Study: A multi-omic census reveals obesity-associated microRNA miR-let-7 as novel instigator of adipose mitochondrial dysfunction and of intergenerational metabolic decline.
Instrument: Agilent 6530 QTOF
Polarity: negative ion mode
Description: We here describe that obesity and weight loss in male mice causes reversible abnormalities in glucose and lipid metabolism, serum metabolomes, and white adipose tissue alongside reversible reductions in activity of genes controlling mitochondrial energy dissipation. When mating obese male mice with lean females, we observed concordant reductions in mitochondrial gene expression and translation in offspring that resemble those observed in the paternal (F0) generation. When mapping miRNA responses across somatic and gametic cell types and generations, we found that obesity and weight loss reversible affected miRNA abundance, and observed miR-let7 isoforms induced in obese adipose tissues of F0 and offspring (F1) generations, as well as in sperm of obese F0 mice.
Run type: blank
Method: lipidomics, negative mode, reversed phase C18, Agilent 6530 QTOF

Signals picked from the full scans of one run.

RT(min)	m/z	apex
13.01	977.012	1.1e3
13.01	851.006	1.1e3
13.01	359.190	1.1e3
13.01	241.217	9.1e2
13.02	142.122	1.1e3
13.02	217.165	1.1e3
13.02	385.175	9.8e2
13.03	693.003	1.7e3
13.03	294.183	1.2e3
13.03	394.981	1.0e3
13.03	963.024	9.4e2
13.04	209.011	1.7e3
13.04	337.235	1.5e3
13.04	1119.014	1.2e3
13.04	793.008	1.1e3
13.04	468.308	9.2e2
13.04	301.010	1.5e3
13.04	1094.982	1.1e3
13.04	198.048	1.1e3
13.04	421.159	1.1e3
13.04	202.040	9.7e2
13.04	297.250	9.2e2
13.05	520.910	1.6e3
13.05	799.035	1.2e3
13.05	656.895	1.2e3
13.05	169.065	1.1e3
13.05	933.001	1.1e3
13.05	1045.002	9.2e2
13.06	410.320	9.9e2
13.07	745.021	1.3e3
13.07	978.995	1.1e3
13.07	489.300	9.4e2
13.08	155.028	1.6e3
13.08	486.992	1.3e3
13.08	303.008	1.3e3
13.08	198.043	1.2e3
13.08	171.103	1.2e3
13.08	624.981	1.0e3
13.08	404.997	1.0e3
13.08	383.012	1.0e3
13.08	842.989	9.5e2
13.09	568.996	1.2e3
13.09	363.138	1.1e3
13.09	594.983	1.1e3
13.09	384.938	9.7e2
13.09	430.974	9.5e2
13.09	527.993	9.1e2
13.10	745.030	1.4e3
13.10	375.178	1.4e3
13.10	1020.998	1.1e3
13.10	373.202	1.1e3
13.10	181.073	9.8e2
13.10	233.157	9.5e2
13.10	128.037	9.4e2
13.11	464.141	1.5e3
13.11	457.180	1.2e3
13.11	299.147	1.2e3
13.11	363.990	1.1e3
13.11	808.982	1.0e3
13.11	523.332	9.5e2
13.11	383.018	9.4e2
13.11	1201.027	9.3e2
13.11	758.999	9.2e2
13.12	385.005	1.1e3
13.12	851.007	1.1e3
13.13	221.004	1.5e3
13.13	423.119	1.4e3
13.13	179.068	1.1e3
13.13	465.024	1.0e3
13.13	657.013	9.1e2
13.13	241.099	1.4e3
13.13	202.035	1.2e3
13.13	421.166	9.3e2
13.14	282.255	1.7e3
13.14	374.998	1.1e3
13.14	200.976	1.0e3
13.14	373.208	9.6e2
13.14	650.014	9.5e2
13.14	726.973	9.3e2
13.14	856.005	9.2e2
13.15	325.187	1.3e3
13.15	480.984	1.1e3
13.16	580.026	1.1e3
13.16	303.004	1.1e3
13.16	644.978	1.0e3
13.16	274.968	9.9e2
13.16	979.005	9.8e2
13.16	584.953	9.8e2
13.16	99.010	9.1e2
13.17	650.997	1.6e3
13.17	962.044	1.3e3
13.17	930.981	1.2e3
13.17	394.985	1.1e3
13.17	977.016	1.1e3
13.17	932.994	9.5e2
13.17	297.251	9.3e2
13.18	449.023	1.4e3
13.18	676.986	1.0e3
13.18	909.009	9.5e2
13.18	217.126	1.6e3
13.18	179.062	1.5e3
13.18	309.177	1.3e3
13.18	182.991	1.3e3
13.18	1079.003	9.7e2
13.18	881.021	9.5e2
13.18	1176.975	9.2e2
13.19	656.888	1.2e3
13.19	241.094	1.2e3
13.19	181.069	1.2e3
13.19	758.994	9.3e2
13.20	352.213	1.3e3
13.20	182.995	1.1e3
13.20	353.211	1.0e3
13.20	385.176	9.7e2
13.20	361.125	9.6e2
13.21	456.025	1.1e3
13.21	702.032	1.1e3
13.21	890.986	9.6e2
13.21	219.009	9.4e2
13.21	255.016	9.4e2
13.21	624.978	9.2e2
13.21	786.010	9.1e2
13.22	449.015	1.4e3
13.22	363.994	1.0e3
13.22	384.939	1.0e3
13.22	1340.980	9.1e2
13.23	146.974	1.6e3
13.23	301.009	1.5e3
13.23	169.023	1.1e3
13.23	375.182	1.7e3
13.23	363.990	1.1e3
13.23	401.137	1.0e3
13.23	514.329	1.0e3
13.23	889.004	9.6e2
13.23	195.995	9.1e2
13.24	743.017	9.4e2
13.25	311.170	1.7e3
13.25	202.036	1.2e3
13.25	94.987	1.1e3
13.25	102.937	1.0e3
13.25	939.003	1.0e3
13.25	568.990	9.8e2
13.25	403.119	9.2e2
13.26	217.126	1.5e3
13.26	423.127	1.1e3
13.26	269.244	1.1e3
13.26	1176.972	9.6e2
13.26	161.046	9.4e2
13.27	486.993	1.4e3
13.27	359.189	1.3e3
13.27	297.249	1.0e3
13.27	994.971	9.4e2
13.28	1018.999	1.4e3
13.28	965.997	9.2e2
13.28	1029.007	1.0e3
13.28	367.030	9.5e2
13.29	239.003	1.4e3
13.29	352.218	1.3e3
13.29	793.018	1.1e3
13.30	309.181	1.4e3
13.30	363.254	1.3e3
13.30	456.037	1.0e3
13.30	474.405	9.9e2
13.30	334.019	9.6e2
13.31	531.019	1.4e3
13.31	478.993	1.1e3
13.31	467.010	1.1e3
13.31	192.962	1.0e3
13.32	270.094	1.6e3
13.32	139.012	1.4e3
13.32	303.004	1.2e3
13.32	337.238	1.1e3
13.32	117.057	1.0e3
13.32	909.010	1.0e3
13.32	991.001	9.7e2
13.32	1183.002	9.6e2
13.32	1060.997	9.4e2
13.33	382.135	1.5e3
13.33	777.023	1.1e3
13.33	774.005	1.0e3
13.33	480.975	9.8e2
13.33	631.010	9.4e2
13.33	882.023	9.4e2
13.33	642.999	1.5e3
13.33	531.011	1.5e3
13.33	261.139	1.3e3
13.33	1003.030	1.3e3
13.33	226.985	1.2e3
13.33	1101.005	1.1e3
13.33	903.007	9.2e2
13.34	857.006	1.3e3
13.34	644.981	9.6e2
13.34	972.978	9.1e2
13.35	465.021	1.3e3
13.35	179.065	1.2e3
13.35	889.006	9.2e2
13.35	825.014	9.1e2
13.36	217.125	1.6e3
13.36	446.210	1.4e3
13.36	523.334	1.2e3
